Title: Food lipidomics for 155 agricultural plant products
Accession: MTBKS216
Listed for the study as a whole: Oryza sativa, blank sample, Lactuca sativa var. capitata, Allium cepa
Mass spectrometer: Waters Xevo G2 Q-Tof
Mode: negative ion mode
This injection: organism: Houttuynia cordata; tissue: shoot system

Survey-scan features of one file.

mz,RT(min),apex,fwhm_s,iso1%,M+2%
324.7184,8.74,3.5e2,3,-,-
160.8935,8.74,2.5e2,4,-,-
931.7933,8.76,2.8e2,4,-,-
201.9563,8.76,2.5e2,2,-,-
695.4814,8.77,2.7e2,4,-,-
257.8199,8.77,2.3e2,5,-,-
972.8006,8.78,5.8e2,3,-,-
1049.8915,8.78,3.6e2,6,-,-
101.9352,8.78,2.1e2,6,-,-
779.7315,8.78,1.7e2,5,-,-
972.8143,8.79,5.1e2,5,-,-
697.4677,8.79,3.6e2,5,-,-
587.5099,8.79,2.0e2,4,-,-
948.7971,8.79,7.5e2,6,53,-
378.3146,8.79,3.9e2,5,-,-
695.6231,8.79,3.3e2,6,-,-
197.1544,8.79,2.7e2,5,-,-
191.0193,8.81,6.4e2,2,-,-
670.4596,8.81,2.1e2,2,-,-
322.7137,8.82,5.2e2,8,-,-
896.7761,8.82,5.1e2,4,-,-
971.8169,8.83,7.5e2,4,-,-
180.8579,8.83,3.4e2,3,-,-
1071.8863,8.83,2.0e2,8,-,-
405.3348,8.83,8.9e2,3,-,-
669.4489,8.84,5.1e2,2,-,-
219.8423,8.84,2.7e2,2,-,-
485.2916,8.84,1.8e2,2,-,-
895.7871,8.84,5.0e2,4,-,-
320.7143,8.84,4.9e2,2,-,-
1073.9043,8.84,2.3e2,1,-,-
391.3198,8.85,1.6e2,2,-,-
109.0407,8.85,7.9e2,4,-,-
736.6634,8.85,1.7e2,4,-,-
989.8067,8.85,3.4e2,1,-,-
447.0925,8.85,1.8e2,2,-,-
115.0045,8.85,1.7e2,3,-,-
693.4381,8.86,1.5e2,3,-,-
106.0421,8.86,3.8e2,2,-,-
699.4891,8.86,2.9e2,4,-,-
148.0539,8.86,1.9e2,3,-,-
142.8813,8.87,6.3e2,2,-,-
199.8056,8.87,3.6e2,5,-,-
191.0176,8.87,4.2e2,3,-,-
882.8016,8.87,3.0e2,2,-,-
121.0416,8.87,2.3e2,5,-,-
161.8934,8.87,1.7e2,2,-,-
133.0146,8.88,5.1e2,3,-,-
405.3385,8.88,8.1e2,4,-,-
300.2022,8.88,2.4e2,2,-,-
320.7111,8.88,3.2e2,2,-,-
897.7758,8.88,3.0e2,2,-,-
123.0556,8.89,6.8e2,1,-,-
144.8852,8.89,3.6e2,1,-,-
231.9323,8.89,2.4e2,4,-,-
187.9402,8.89,3.3e2,2,-,-
159.9768,8.89,2.4e2,2,-,-
881.7903,8.89,2.0e2,5,-,-
101.9374,8.89,2.0e2,4,-,-
157.9300,8.89,1.8e2,3,-,-
146.9665,8.90,2.2e2,3,-,-
320.7167,8.90,4.8e2,2,-,-
743.6477,8.90,4.4e2,2,-,-
515.4420,8.90,4.3e2,3,-,-
391.3222,8.90,2.9e2,3,-,-
148.0527,8.90,2.2e2,2,-,-
115.0030,8.91,4.8e2,1,-,-
895.7820,8.91,4.6e2,4,-,-
743.6638,8.91,2.5e2,2,-,-
695.4699,8.91,4.4e2,2,-,-
693.4479,8.91,2.7e2,2,-,-
195.8108,8.92,5.2e2,3,-,-
1062.9295,8.92,4.6e2,1,-,-
320.7096,8.92,4.0e2,2,-,-
587.5078,8.92,3.5e2,2,-,-
1047.9006,8.92,2.9e2,2,-,-
182.8366,8.92,1.9e2,2,-,-
697.4770,8.92,4.0e2,5,-,-
699.5002,8.92,2.1e2,3,-,-
695.4617,8.93,3.3e2,2,-,-
1050.8122,8.93,1.8e2,5,-,-
142.8827,8.93,4.9e2,3,-,-
783.6482,8.93,3.1e2,2,-,-
318.7217,8.94,1.7e2,3,-,-
111.0068,8.94,2.4e2,4,-,-
137.0260,8.94,2.3e2,3,-,-
895.7697,8.95,6.7e2,1,-,-
159.9763,8.95,4.0e2,3,-,-
1021.8008,8.95,2.4e2,2,-,-
891.7420,8.95,2.0e2,2,-,-
1051.8016,8.95,1.8e2,2,-,-
990.8252,8.95,3.2e2,2,-,-
322.7102,8.95,3.1e2,2,-,-
187.9418,8.95,2.5e2,2,-,-
322.7213,8.96,2.0e2,2,-,-
255.8226,8.96,1.8e2,2,-,-
138.0191,8.96,2.6e2,3,-,-
146.9646,8.97,4.2e2,2,-,-
1052.7907,8.97,3.1e2,2,-,-
144.8837,8.97,3.0e2,2,-,-
